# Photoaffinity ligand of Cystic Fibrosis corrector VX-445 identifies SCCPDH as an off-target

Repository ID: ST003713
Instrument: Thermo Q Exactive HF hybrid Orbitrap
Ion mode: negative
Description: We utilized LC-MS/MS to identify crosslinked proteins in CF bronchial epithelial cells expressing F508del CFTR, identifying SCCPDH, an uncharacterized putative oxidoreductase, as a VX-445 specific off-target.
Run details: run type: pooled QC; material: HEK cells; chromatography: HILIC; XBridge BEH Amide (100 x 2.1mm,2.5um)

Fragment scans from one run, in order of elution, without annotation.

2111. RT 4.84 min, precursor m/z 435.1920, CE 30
91.0884; 0.04
116.0499; 0.18
137.8818; 0.04
162.1111; 0.07
172.1214; 0.09
202.8228; 0.05
206.1009; 1.00
228.0830; 0.77
280.0293; 0.10
303.3554; 0.07
331.2149; 0.05
374.9863; 0.05
394.9943; 0.05
435.1933; 0.43

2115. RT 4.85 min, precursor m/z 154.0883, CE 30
50.9705; 0.17
73.4776; 0.16
76.7782; 0.18
78.8339; 0.16
133.3315; 0.19
152.5316; 0.22
152.5673; 0.20
154.0890; 1.00

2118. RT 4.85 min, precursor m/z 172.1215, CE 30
73.0154; 0.38
154.0885; 1.00
172.1214; 0.69

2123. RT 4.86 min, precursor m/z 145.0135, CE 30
101.0243; 1.00
104.9953; 0.89

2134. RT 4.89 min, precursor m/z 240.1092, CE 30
73.0152; 0.07
154.0882; 0.24
172.1212; 1.00
240.1098; 0.03

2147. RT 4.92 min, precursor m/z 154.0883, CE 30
59.0134; 0.90
70.8769; 0.14
80.0481; 0.14
94.0406; 0.17
96.9698; 0.20
110.0712; 1.00
136.0509; 0.77
154.0887; 0.49

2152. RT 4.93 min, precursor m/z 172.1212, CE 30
73.0154; 0.38
154.0885; 1.00
172.1214; 0.63

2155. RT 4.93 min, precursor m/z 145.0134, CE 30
72.6744; 1.00

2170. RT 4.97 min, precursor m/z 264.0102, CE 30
71.0137; 0.19
81.0791; 0.04
152.0324; 0.10
154.0113; 0.08
175.9567; 0.06
178.0120; 0.16
196.0224; 1.00
219.9477; 0.12
261.7578; 0.04
264.0099; 0.10

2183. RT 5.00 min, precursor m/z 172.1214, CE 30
73.0152; 0.36
154.0883; 1.00
172.1213; 0.65

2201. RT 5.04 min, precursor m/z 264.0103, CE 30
54.8977; 0.03
71.0136; 0.21
88.9494; 0.04
137.8906; 0.04
139.1604; 0.04
152.0321; 0.08
154.0117; 0.07
175.9570; 0.04
178.0117; 0.13
192.0229; 0.04
196.0222; 1.00
219.9470; 0.14
264.0093; 0.10

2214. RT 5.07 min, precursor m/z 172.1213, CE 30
73.0154; 0.42
104.9953; 0.05
126.1266; 0.05
132.9896; 0.05
152.9957; 0.10
154.0884; 1.00
172.1210; 0.68

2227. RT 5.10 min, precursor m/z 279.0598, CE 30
128.0347; 1.00
279.0600; 0.13

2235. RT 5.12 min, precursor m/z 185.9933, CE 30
56.0578; 0.04
85.0552; 0.04
128.0343; 1.00
148.8161; 0.04
166.9927; 0.04
185.9939; 0.04

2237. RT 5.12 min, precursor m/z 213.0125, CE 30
61.9880; 1.00
128.0343; 0.54
164.9967; 0.06
173.0016; 0.06
192.9898; 0.18

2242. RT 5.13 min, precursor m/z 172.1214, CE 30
73.0155; 0.39
128.9261; 0.08
152.9965; 0.10
154.0887; 1.00
172.1215; 0.51

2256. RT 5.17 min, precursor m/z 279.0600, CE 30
128.0347; 1.00
279.0602; 0.13

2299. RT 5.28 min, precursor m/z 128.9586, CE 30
50.3008; 0.66
58.9936; 1.00
64.3714; 0.70
81.0524; 0.71
83.5198; 0.71

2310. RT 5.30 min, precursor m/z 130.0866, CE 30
85.1612; 0.05
90.7533; 0.05
109.6069; 0.05
130.0866; 1.00

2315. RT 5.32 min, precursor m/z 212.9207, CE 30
64.9616; 0.30
128.9584; 1.00
192.9899; 0.34
209.0861; 0.77

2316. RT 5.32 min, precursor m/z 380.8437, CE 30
61.7842; 0.03
79.8655; 0.03
128.9586; 1.00
208.3851; 0.13
286.0678; 0.04

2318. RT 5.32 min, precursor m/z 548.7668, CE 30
128.9587; 1.00
212.9203; 0.14
296.8846; 0.11
303.3471; 0.04

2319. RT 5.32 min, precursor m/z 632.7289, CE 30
128.9588; 1.00
212.9210; 0.16
224.7489; 0.03
296.8826; 0.26
303.3527; 0.06

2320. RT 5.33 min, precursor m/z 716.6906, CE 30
63.9703; 0.03
128.9587; 1.00
212.9228; 0.20
212.9431; 0.06
254.2229; 0.03
296.8822; 0.50
380.8435; 0.10

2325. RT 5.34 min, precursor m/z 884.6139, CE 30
80.8717; 0.03
128.9587; 1.00
212.9203; 0.16
212.9873; 0.06
296.8821; 0.63
380.8436; 0.35
464.8039; 0.06
769.0964; 0.04
805.2277; 0.04

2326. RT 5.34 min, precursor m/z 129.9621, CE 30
76.0675; 1.00
85.1666; 1.00

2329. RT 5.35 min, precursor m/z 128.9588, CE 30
52.8896; 0.90
58.3128; 0.89
77.3235; 1.00
96.2271; 0.96

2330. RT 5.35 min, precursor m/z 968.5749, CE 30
103.1368; 0.03
103.8890; 0.03
121.1203; 0.03
128.9589; 1.00
212.9206; 0.09
295.8181; 0.03
296.8825; 0.58
303.3449; 0.06
380.8432; 0.40
464.8068; 0.16
548.7644; 0.05
631.5800; 0.03
944.4442; 0.04
947.7395; 0.04

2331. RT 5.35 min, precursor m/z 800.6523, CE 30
128.9589; 1.00
212.9207; 0.13
296.8827; 0.53
303.3498; 0.05
380.8437; 0.17

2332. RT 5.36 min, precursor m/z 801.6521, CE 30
89.9399; 0.08
128.9590; 1.00
129.9623; 0.11
147.0685; 0.09
212.9227; 0.09
296.8829; 0.29
506.4677; 0.09

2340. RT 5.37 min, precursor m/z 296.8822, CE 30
128.9587; 1.00

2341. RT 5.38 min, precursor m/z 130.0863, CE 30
59.0352; 0.33
107.8936; 0.32
124.9079; 0.43
130.0866; 1.00

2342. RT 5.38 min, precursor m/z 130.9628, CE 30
52.2731; 0.92
60.0167; 1.00
85.5003; 0.91

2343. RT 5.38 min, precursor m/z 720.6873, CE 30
50.9146; 0.10
128.9589; 1.00
130.9572; 0.15
140.0938; 0.12
209.0460; 0.36
209.0662; 0.13
296.8821; 0.20
298.8821; 0.45
300.8822; 0.13
642.6143; 0.13
684.8079; 0.13

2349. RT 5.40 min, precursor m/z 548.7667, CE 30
128.9587; 1.00
212.9207; 0.16
296.8826; 0.11

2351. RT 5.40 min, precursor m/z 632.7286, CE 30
128.9587; 1.00
212.9207; 0.15
296.8826; 0.28

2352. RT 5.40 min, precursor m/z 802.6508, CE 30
128.9587; 1.00
130.9567; 0.12
212.9207; 0.13
214.9191; 0.04
296.8822; 0.39
298.8815; 0.20
380.8441; 0.09
382.8412; 0.10

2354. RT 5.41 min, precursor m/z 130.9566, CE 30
79.5264; 1.00
85.2756; 0.99

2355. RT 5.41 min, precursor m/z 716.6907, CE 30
128.9590; 1.00
212.9205; 0.15
296.8824; 0.45
380.8449; 0.08

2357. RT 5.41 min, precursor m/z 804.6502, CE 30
128.9589; 1.00
130.9568; 0.25
145.9670; 0.11
296.8834; 0.31
298.8812; 0.53
303.3517; 0.16

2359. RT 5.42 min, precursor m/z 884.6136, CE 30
128.9588; 1.00
212.9200; 0.14
296.8824; 0.74
303.3492; 0.07
380.8429; 0.40
464.8059; 0.08
548.7734; 0.03
632.7328; 0.03

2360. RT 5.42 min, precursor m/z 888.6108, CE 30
80.9365; 0.16
90.8958; 0.16
128.9586; 1.00
130.9572; 0.20
173.9992; 0.15
212.9202; 0.26
296.8815; 0.44
298.8811; 0.42
303.3315; 0.26
303.3707; 0.31
382.8438; 0.32
698.2703; 0.19

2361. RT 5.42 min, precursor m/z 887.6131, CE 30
67.0301; 0.20
89.8603; 0.15
128.9588; 1.00
129.9616; 0.18
130.9572; 0.16
296.8836; 0.17
303.3427; 0.30
380.8433; 0.20

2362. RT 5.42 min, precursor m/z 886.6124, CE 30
128.9586; 1.00
130.9565; 0.08
191.7995; 0.03
212.9200; 0.11
296.8824; 0.52
298.8811; 0.17
303.3657; 0.07
380.8430; 0.27
382.8422; 0.16
466.8094; 0.05
767.1065; 0.04

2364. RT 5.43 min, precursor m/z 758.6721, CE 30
128.9590; 1.00
278.0741; 0.26
296.8831; 0.54
717.2648; 0.32

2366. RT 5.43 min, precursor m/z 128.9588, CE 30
59.2906; 0.99
60.0023; 1.00
63.4559; 0.88
114.3348; 0.99

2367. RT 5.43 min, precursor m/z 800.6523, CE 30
128.9587; 1.00
212.9205; 0.16
296.8826; 0.64
380.8431; 0.24

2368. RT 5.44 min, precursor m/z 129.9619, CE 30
64.0377; 0.94
80.0856; 1.00
117.1439; 0.91

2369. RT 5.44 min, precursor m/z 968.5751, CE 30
67.0079; 0.03
92.0026; 0.03
128.9589; 1.00
137.0419; 0.04
140.9784; 0.04
185.8198; 0.03
195.1255; 0.04
212.9213; 0.14
231.8304; 0.04
296.8823; 0.66
303.3441; 0.07
380.8438; 0.49
464.8067; 0.16
526.6882; 0.03
548.7682; 0.05
572.0467; 0.03
603.8416; 0.04
693.7542; 0.04
907.5533; 0.04

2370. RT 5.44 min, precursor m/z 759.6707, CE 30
128.9585; 1.00
133.0778; 0.26
228.7444; 0.25
303.3398; 0.34
397.9616; 0.23
444.9622; 0.23
731.5364; 0.31

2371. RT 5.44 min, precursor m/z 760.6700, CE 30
58.2027; 0.27
71.3137; 0.24
75.6021; 0.23
116.7127; 0.25
128.9589; 1.00
141.5889; 0.27
141.6681; 0.29
142.0242; 0.27
158.5759; 0.32
166.5992; 0.29
675.8380; 0.28
